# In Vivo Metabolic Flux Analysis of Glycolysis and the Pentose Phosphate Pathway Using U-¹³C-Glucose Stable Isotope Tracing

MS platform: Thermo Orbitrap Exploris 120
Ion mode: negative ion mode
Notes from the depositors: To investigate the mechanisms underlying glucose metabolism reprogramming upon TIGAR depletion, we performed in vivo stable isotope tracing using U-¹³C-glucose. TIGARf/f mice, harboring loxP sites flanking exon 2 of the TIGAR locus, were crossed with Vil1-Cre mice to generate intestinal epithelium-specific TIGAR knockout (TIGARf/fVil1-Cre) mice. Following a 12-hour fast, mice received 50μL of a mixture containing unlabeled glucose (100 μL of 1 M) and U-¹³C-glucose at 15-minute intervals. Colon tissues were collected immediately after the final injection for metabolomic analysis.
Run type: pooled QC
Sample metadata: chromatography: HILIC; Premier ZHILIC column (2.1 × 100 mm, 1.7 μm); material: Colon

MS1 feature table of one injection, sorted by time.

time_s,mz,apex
369,553.1391,7.2e4
369,505.9695,2.9e4
369,767.2452,2.5e4
369,714.0671,2.3e4
370,425.0803,5.0e4
370,805.0287,4.9e4
370,405.1262,4.6e4
370,909.0062,4.0e4
370,559.9263,3.1e4
370,479.9885,2.2e4
370,952.9613,2.0e4
370,423.9926,2.5e5
370,439.9666,1.2e5
370,521.9680,6.7e4
370,484.0011,5.4e4
370,930.9830,4.5e4
370,537.9431,3.8e4
370,607.0588,3.3e4
370,499.9783,3.3e4
370,827.0087,3.1e4
370,445.9742,2.5e4
370,946.9620,2.2e4
371,650.1553,1.7e5
371,672.1372,3.3e4
371,461.9483,2.3e4
371,406.0014,2.1e4
371,504.2630,2.0e4
372,602.0898,7.8e4
372,485.1289,3.8e4
372,420.0909,8.4e4
372,729.1859,2.0e4
373,410.0466,7.3e4
373,771.0692,4.5e4
373,772.0764,3.7e4
373,416.1421,4.2e4
373,812.0155,2.7e4
373,834.2976,2.5e4
374,679.9572,1.0e5
374,884.0058,9.1e4
374,663.9833,8.8e4
